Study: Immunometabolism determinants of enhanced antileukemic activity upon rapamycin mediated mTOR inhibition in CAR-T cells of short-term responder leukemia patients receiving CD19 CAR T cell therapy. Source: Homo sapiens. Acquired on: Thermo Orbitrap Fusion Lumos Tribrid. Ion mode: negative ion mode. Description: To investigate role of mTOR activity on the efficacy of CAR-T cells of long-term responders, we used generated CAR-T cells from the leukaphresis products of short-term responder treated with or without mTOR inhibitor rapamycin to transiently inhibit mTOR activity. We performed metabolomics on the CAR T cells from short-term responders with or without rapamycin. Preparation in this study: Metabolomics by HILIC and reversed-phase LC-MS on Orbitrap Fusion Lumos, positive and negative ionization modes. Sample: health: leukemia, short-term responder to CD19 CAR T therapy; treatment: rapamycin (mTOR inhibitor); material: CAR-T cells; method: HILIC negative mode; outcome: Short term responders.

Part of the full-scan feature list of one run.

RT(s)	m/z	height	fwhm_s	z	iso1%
705	374.8947	1.1e5	26	1	24
705	198.9904	9.1e4	55	-	-
705	293.8911	6.8e4	28	-	-
705	315.9276	6.8e4	27	-	-
705	414.8874	6.3e4	29	-	-
705	294.8883	5.4e4	20	-	-
705	312.8988	5.3e4	20	-	-
705	316.9261	5.1e4	24	-	-
705	254.9067	5.1e4	37	-	-
705	434.8615	4.9e4	10	-	-
705	396.8766	4.4e4	20	-	-
706	311.9018	5.9e4	27	-	-
706	250.9816	4.8e5	23	-	-
706	288.9088	4.3e5	3	-	-
706	92.9280	3.4e5	2	-	-
706	252.9784	2.4e5	23	-	-
706	209.9342	1.8e5	3	-	-
706	212.9272	1.8e5	2	-	-
706	173.0042	1.6e5	4	-	-
706	328.9591	1.6e5	20	1	18
706	119.9470	1.3e5	2	-	-
706	287.9116	1.2e5	3	-	-
706	268.9014	1.1e5	4	-	-
706	364.8894	1.1e5	2	-	-
706	211.9308	8.6e4	3	-	-
706	346.8789	8.2e4	3	-	-
706	290.9051	7.7e4	3	-	-
706	132.9531	7.4e4	3	-	-
706	130.9573	7.1e4	3	-	-
706	270.8982	6.0e4	3	-	-
706	289.9083	5.9e4	3	-	-
706	175.0011	5.6e4	4	-	-
706	366.8865	5.2e4	2	-	-
706	251.9814	4.9e4	18	-	-
707	370.8688	1.2e5	30	-	-
707	258.9573	8.6e4	31	-	-
707	257.9607	6.7e4	36	-	-
708	116.9286	3.8e5	17	-	-
708	163.0248	8.0e4	12	-	-
709	480.1230	8.5e4	5	-	-
709	141.0108	5.4e4	13	-	-
709	302.1010	7.3e4	5	-	-
710	398.1197	3.3e5	4	1	13
710	87.0088	2.4e5	46	-	-
710	230.0395	1.7e5	7	-	-
710	361.0742	1.2e5	7	-	-
710	484.1680	1.1e5	4	1	22
710	135.0299	6.1e4	17	-	-
710	566.1711	5.0e4	4	-	-
710	343.0635	4.8e4	6	-	-
711	128.0354	5.8e5	6	1	6
711	146.0589	1.7e5	6	-	-
711	218.0670	1.5e5	4	-	-
711	101.0721	9.0e4	6	-	-
711	354.0726	8.3e4	4	-	-
711	164.0387	8.0e4	11	-	-
711	292.0722	7.7e4	5	-	-
711	303.0511	7.5e4	8	-	-
711	114.0277	6.8e4	4	-	-
711	109.0408	6.2e4	11	-	-
711	573.2203	6.1e4	3	-	-
711	374.0424	5.4e4	5	-	-
711	570.2161	4.6e4	4	-	-
711	296.9947	4.4e4	5	-	-
712	203.0205	2.1e5	8	-	-
712	161.0092	1.5e5	8	-	-
712	205.0175	6.7e4	8	-	-
712	395.1160	2.1e5	6	1	13
712	481.1642	1.4e5	5	1	17
712	162.0155	1.3e5	7	-	-
712	477.1194	5.7e4	6	-	-
712	74.0358	4.7e4	8	-	-
713	309.0682	2.7e5	9	1	11
713	397.0044	1.9e5	6	1	19
713	265.0206	1.7e5	7	-	-
713	378.9940	1.0e5	6	1	21
713	391.0712	9.3e4	9	-	-
713	167.0438	5.6e4	9	-	-
713	98.9720	3.8e5	3	-	-
713	320.0476	6.0e4	9	-	-
713	433.0720	4.8e4	5	-	-
713	341.0087	4.4e4	9	-	-
714	272.0864	5.8e5	4	1	9
714	145.0702	1.1e5	6	-	-
714	355.9781	8.4e4	9	-	-
714	278.0005	4.4e5	10	-	-
714	232.9750	6.7e4	6	-	-
714	279.9969	5.3e4	10	-	-
714	354.0897	5.0e4	4	-	-
715	325.1254	5.0e5	4	1	11
715	74.0247	4.5e5	6	-	-
715	231.0599	1.2e5	5	-	-
716	161.0455	4.8e5	4	1	7
716	186.0384	3.4e5	6	1	6
716	242.0518	2.2e5	5	-	-
716	222.0619	1.4e5	4	-	-
716	268.0415	4.7e4	6	-	-
716	293.0491	4.6e4	3	-	-
716	87.0088	4.3e5	16	-	-
716	72.9931	2.7e5	33	-	-
